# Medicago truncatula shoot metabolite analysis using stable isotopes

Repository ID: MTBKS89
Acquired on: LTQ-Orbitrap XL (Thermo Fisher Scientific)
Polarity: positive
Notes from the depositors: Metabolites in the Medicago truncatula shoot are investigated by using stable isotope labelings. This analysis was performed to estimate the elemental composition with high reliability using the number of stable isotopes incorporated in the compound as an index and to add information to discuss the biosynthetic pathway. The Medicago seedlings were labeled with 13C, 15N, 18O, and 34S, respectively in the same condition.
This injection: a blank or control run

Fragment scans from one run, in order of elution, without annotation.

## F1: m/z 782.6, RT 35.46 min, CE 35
374.2  2%
502.7  5%
520.4  10%
585.9  3%
598.5  25%
599.5  6%
661.6  3%
683.8  2%
684.7  3%
721.7  13%
722.4  100%
723.3  44%

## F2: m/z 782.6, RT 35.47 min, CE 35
295.1  23%
315.3  34%
335.3  26%
351.1  20%
355.4  24%
361.4  26%
381.5  25%
461.5  36%
477.3  16%
478.0  24%
502.0  17%
502.7  37%
503.4  20%
520.4  99%
521.6  68%
549.7  20%
557.3  17%
596.6  27%
600.7  35%
608.8  44%
611.6  19%
671.5  100%
685.4  57%
694.9  24%
697.5  20%
723.1  75%
723.8  48%
724.6  56%

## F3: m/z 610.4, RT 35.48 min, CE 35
184.1  100%
355.2  10%
592.4  3%

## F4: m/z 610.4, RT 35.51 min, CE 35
184.1  100%
355.1  10%

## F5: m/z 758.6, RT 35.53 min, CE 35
258.9  19%
351.2  15%
448.0  51%
449.1  17%
463.2  18%
478.5  100%
479.4  25%
486.0  16%
489.1  18%
496.5  36%
497.6  40%
502.7  43%
503.8  48%
573.2  33%
575.6  29%
616.8  15%
639.3  17%
646.2  23%
647.5  21%
657.3  19%
659.3  27%
660.2  17%
705.2  16%
724.7  23%
727.4  30%
739.5  86%
740.7  45%
741.5  88%

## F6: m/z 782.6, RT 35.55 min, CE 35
251.5  14%
319.5  14%
320.4  18%
377.2  30%
383.3  11%
501.3  24%
502.4  35%
503.5  35%
511.3  16%
520.7  21%
521.4  85%
524.4  17%
567.9  16%
586.9  14%
600.6  93%
615.5  13%
653.6  27%
671.4  31%
685.7  13%
695.7  13%
698.4  20%
723.4  49%
724.5  63%
744.9  14%
747.4  41%
761.5  13%
765.2  100%
766.4  12%

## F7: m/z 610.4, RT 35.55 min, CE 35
184.1  100%
355.2  7%
592.6  4%

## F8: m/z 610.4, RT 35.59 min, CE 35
184.1  100%
354.3  2%
355.2  7%
496.5  2%
591.7  2%

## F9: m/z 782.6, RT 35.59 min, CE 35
281.0  16%
317.5  27%
325.6  19%
335.3  20%
403.8  62%
409.1  16%
423.3  17%
463.3  14%
477.4  17%
481.3  29%
499.4  12%
502.3  21%
503.3  47%
506.7  19%
521.7  28%
525.5  14%
578.4  25%
613.3  20%
671.5  29%
679.7  17%
683.7  22%
685.3  17%
722.3  16%
723.2  14%
724.5  100%
737.0  19%
751.3  14%
765.6  44%

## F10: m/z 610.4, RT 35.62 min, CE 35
184.1  100%
355.2  5%
591.9  3%

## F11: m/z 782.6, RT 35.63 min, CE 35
331.3  17%
349.1  17%
353.3  18%
375.7  24%
392.3  16%
467.6  12%
469.5  19%
485.3  32%
502.5  38%
503.5  97%
519.2  18%
520.6  24%
521.5  16%
543.1  14%
567.8  27%
580.0  43%
598.4  18%
600.6  73%
612.9  19%
623.6  19%
643.3  15%
663.2  20%
671.7  41%
723.5  100%
724.5  81%
739.3  41%
746.8  27%
765.5  92%

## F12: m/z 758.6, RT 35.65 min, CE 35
277.2  20%
281.1  49%
353.2  15%
399.4  18%
403.4  13%
461.6  13%
464.3  12%
477.5  13%
478.6  54%
496.2  54%
502.7  100%
503.6  16%
553.8  13%
565.9  16%
573.7  17%
575.6  19%
601.6  12%
619.3  12%
645.2  51%
646.2  35%
646.8  17%
647.6  17%
671.9  30%
699.5  15%
723.1  37%
739.3  77%
740.3  22%
741.6  37%

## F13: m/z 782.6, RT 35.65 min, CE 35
333.3  3%
502.5  15%
520.2  17%
522.4  3%
597.4  3%
598.5  17%
599.6  13%
606.8  2%
721.8  17%
722.4  100%
723.4  41%
736.3  3%
744.2  2%
746.4  4%

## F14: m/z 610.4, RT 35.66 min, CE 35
184.1  100%
355.1  3%
592.5  2%

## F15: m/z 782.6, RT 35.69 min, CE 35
501.8  3%
502.5  12%
520.6  10%
529.7  4%
576.8  2%
585.7  5%
597.8  10%
598.7  9%
599.6  13%
694.3  4%
695.0  2%
721.7  17%
722.4  100%
723.4  51%
749.7  3%

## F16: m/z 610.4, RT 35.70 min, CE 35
184.1  100%
355.2  6%

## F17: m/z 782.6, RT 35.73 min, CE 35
319.5  3%
414.8  2%
457.5  2%
474.5  2%
485.7  2%
501.5  3%
502.6  14%
520.3  22%
525.6  3%
576.7  4%
585.9  7%
586.8  3%
597.8  3%
598.6  14%
599.5  11%
636.7  2%
691.9  4%
695.2  3%
696.7  6%
697.7  4%
721.3  7%
722.4  100%
723.5  53%
764.6  3%

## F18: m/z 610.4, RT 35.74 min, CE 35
184.1  100%
354.3  2%
355.2  3%
496.2  2%

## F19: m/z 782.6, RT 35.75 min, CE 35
260.9  11%
267.2  18%
313.4  17%
335.5  39%
383.2  25%
407.3  26%
453.4  26%
481.4  20%
501.2  12%
502.3  11%
503.3  22%
503.9  21%
520.5  43%
521.6  20%
537.4  33%
549.6  14%
553.6  23%
573.4  35%
583.9  24%
600.8  53%
671.7  31%
683.3  42%
720.4  21%
723.8  100%
724.6  78%
747.4  44%
754.0  29%
765.2  15%

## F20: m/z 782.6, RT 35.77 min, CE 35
306.5  3%
373.6  3%
443.3  2%
447.9  4%
489.4  3%
501.2  4%
502.5  17%
520.4  21%
522.7  3%
576.4  4%
586.0  7%
597.6  9%
598.7  25%
599.4  4%
607.6  7%
670.3  2%
719.5  3%
721.8  47%
722.5  100%
723.4  73%
761.5  2%
763.5  2%
764.3  4%
765.1  2%

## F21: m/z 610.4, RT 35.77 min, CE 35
184.1  100%
354.1  2%
355.2  3%
592.1  4%

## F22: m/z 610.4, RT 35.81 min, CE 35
184.1  100%
355.0  3%

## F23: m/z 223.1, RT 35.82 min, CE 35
205.1  3%
207.0  100%
209.0  20%

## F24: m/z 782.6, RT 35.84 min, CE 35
465.4  2%
502.5  28%
520.4  12%
575.7  2%
582.8  3%
584.6  3%
598.4  17%
599.6  6%
700.3  2%
721.7  21%
722.5  100%
723.5  51%
764.6  2%

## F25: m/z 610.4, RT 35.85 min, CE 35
184.1  100%
354.1  2%
355.2  3%
592.3  2%

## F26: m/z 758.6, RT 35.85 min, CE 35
251.2  9%
281.2  21%
324.5  7%
383.5  8%
478.4  71%
479.6  14%
496.5  100%
497.6  11%
501.8  10%
502.7  56%
503.7  22%
520.6  20%
575.6  10%
605.6  21%
618.7  9%
621.7  8%
646.5  30%
647.6  27%
659.3  7%
660.6  11%
667.7  9%
685.4  9%
698.5  7%
712.5  13%
722.7  12%
723.6  7%
735.0  13%
740.7  9%

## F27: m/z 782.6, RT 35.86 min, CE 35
282.3  9%
313.6  12%
353.0  11%
359.7  10%
367.2  10%
487.3  19%
502.5  25%
503.2  10%
521.4  25%
529.4  9%
586.9  12%
593.5  9%
600.5  16%
611.5  8%
621.4  12%
637.2  8%
658.9  14%
671.5  22%
685.5  33%
697.8  15%
722.6  34%
723.6  43%
724.6  61%
737.6  13%
740.4  14%
744.8  8%
749.5  9%
765.7  100%

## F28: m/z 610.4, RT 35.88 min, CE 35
184.1  100%
355.3  3%

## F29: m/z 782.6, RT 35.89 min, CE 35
334.4  2%
434.6  2%
502.3  22%
520.4  8%
524.6  2%
525.4  2%
544.2  2%
584.5  3%
585.7  2%
597.6  4%
598.5  12%
599.4  9%
608.3  2%
652.6  2%
684.7  3%
721.8  61%
722.5  100%
723.5  46%
736.1  2%
764.5  4%
765.7  2%

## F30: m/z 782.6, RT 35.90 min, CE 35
335.2  24%
339.4  25%
355.1  29%
365.7  15%
373.1  17%
379.2  15%
447.3  21%
467.5  41%
500.5  42%
502.3  33%
503.5  81%
520.4  61%
521.5  62%
523.3  20%
526.3  15%
561.1  23%
586.7  25%
600.4  32%
667.7  61%
671.6  23%
698.0  25%
715.8  23%
722.7  66%
723.5  32%
724.4  100%
747.1  40%
762.1  15%
765.3  88%

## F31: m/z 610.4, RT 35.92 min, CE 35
184.1  100%
592.4  4%

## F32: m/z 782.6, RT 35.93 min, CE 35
379.1  4%
502.6  21%
520.4  8%
525.5  2%
584.8  3%
585.9  2%
597.6  3%
598.6  9%
599.6  9%
623.7  4%
702.0  3%
721.7  21%
722.5  100%
723.6  34%
760.9  2%
764.2  3%

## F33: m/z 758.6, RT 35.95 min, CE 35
269.2  15%
281.3  24%
353.5  17%
396.9  16%
468.9  27%
478.4  100%
496.6  33%
502.7  40%
574.8  23%
575.4  23%
576.5  33%
599.6  20%
617.4  34%
619.2  26%
645.4  55%
646.5  36%
647.8  44%
659.5  65%
663.8  18%
669.5  21%
671.8  17%
674.5  19%
697.1  22%
699.3  19%
711.5  25%
723.2  58%
738.8  30%
739.5  29%

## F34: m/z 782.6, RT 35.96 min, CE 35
502.4  14%
520.5  6%
598.4  12%
599.6  6%
697.2  2%
722.4  100%
723.3  36%
745.9  2%

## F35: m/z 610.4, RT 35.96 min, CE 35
184.1  100%
355.1  3%
592.5  2%

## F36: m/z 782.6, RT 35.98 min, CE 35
319.2  26%
335.6  35%
391.4  28%
453.0  23%
467.8  22%
471.1  24%
501.2  20%
502.4  59%
503.6  26%
521.4  57%
527.1  52%
561.2  23%
577.3  34%
586.8  31%
594.2  20%
608.5  27%
611.9  21%
667.3  42%
668.6  20%
671.5  37%
681.9  27%
698.6  20%
719.9  26%
723.4  20%
724.1  97%
724.7  100%
747.5  36%
765.6  46%

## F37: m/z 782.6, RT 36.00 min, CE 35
366.6  2%
412.1  2%
500.3  2%
501.4  5%
502.5  14%
510.7  3%
520.3  11%
527.3  3%
576.7  3%
597.5  8%
598.5  12%
599.5  2%
632.5  3%
635.5  3%
642.6  4%
666.5  4%
688.7  3%
695.4  2%
717.8  3%
721.5  11%
722.5  100%
723.5  40%
745.9  2%

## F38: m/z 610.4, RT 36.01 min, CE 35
184.0  100%
355.2  4%
592.5  3%

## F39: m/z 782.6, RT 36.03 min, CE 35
451.0  3%
502.4  20%
504.2  4%
520.5  12%
523.5  3%
526.8  3%
597.6  2%
598.5  12%
599.6  6%
610.8  3%
629.0  3%
633.5  2%
655.5  4%
702.1  3%
722.4  100%
723.5  60%
763.7  3%

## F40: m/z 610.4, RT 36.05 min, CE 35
184.1  100%
355.2  3%

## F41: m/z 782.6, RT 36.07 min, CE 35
477.8  3%
500.2  4%
502.5  21%
520.6  21%
576.9  5%
598.1  3%
598.7  11%
599.6  10%
721.7  20%
722.4  100%
723.5  40%

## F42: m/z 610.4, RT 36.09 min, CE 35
184.1  100%
354.5  3%
355.3  4%
592.4  2%

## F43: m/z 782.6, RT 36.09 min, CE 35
335.4  26%
375.2  31%
425.4  62%
437.5  18%
442.2  39%
501.2  33%
502.5  33%
503.3  77%
521.4  38%
526.4  20%
527.4  13%
565.6  13%
595.9  14%
600.7  32%
624.7  15%
629.6  28%
649.6  12%
651.5  14%
671.5  13%
685.8  45%
698.3  34%
699.3  12%
706.5  14%
724.2  100%
724.9  18%
747.2  15%
749.5  17%
765.5  48%

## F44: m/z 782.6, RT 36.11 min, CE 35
438.5  2%
451.7  3%
502.5  9%
519.5  3%
520.4  8%
576.7  4%
585.7  5%
597.5  3%
598.5  7%
599.6  6%
682.2  4%
684.5  2%
689.1  4%
721.2  6%
722.3  100%
723.4  38%
739.9  2%
764.4  5%

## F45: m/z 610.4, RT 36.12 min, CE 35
184.1  100%
355.1  4%
478.4  3%
592.4  2%

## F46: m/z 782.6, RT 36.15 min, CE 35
446.3  2%
502.5  16%
503.7  2%
520.1  6%
520.8  2%
576.3  3%
597.8  5%
598.6  16%
599.5  6%
721.5  9%
722.5  100%
723.5  20%
764.4  5%

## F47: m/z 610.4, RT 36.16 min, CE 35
184.1  100%
355.1  6%
592.2  3%

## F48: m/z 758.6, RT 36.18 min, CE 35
281.2  20%
320.1  22%
325.1  14%
341.2  16%
367.2  22%
477.7  16%
496.5  56%
502.5  100%
503.5  34%
512.2  15%
570.4  15%
573.6  34%
590.5  17%
617.6  30%
641.2  18%
645.5  21%
646.7  51%
647.6  50%
668.1  13%
673.9  26%
676.4  13%
677.8  13%
699.6  19%
711.5  21%
712.3  29%
738.4  14%
739.5  68%
741.2  57%

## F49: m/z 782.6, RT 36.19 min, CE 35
502.5  15%
520.2  10%
597.8  6%
598.6  13%
599.5  6%
652.2  2%
721.6  9%
722.5  100%
723.5  36%
739.5  3%
764.2  4%

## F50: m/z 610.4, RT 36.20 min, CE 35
184.1  100%
355.1  8%
592.0  4%

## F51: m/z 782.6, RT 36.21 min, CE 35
275.2  15%
317.3  15%
335.5  13%
433.0  12%
453.5  24%
489.8  19%
490.5  15%
502.5  39%
503.3  65%
507.3  14%
521.5  15%
529.6  10%
586.7  16%
595.3  24%
600.5  35%
611.2  24%
671.5  14%
683.7  20%
685.7  14%
692.3  20%
698.3  23%
706.8  33%
721.2  11%
724.3  100%
737.5  48%
747.6  19%
763.8  14%
765.5  55%
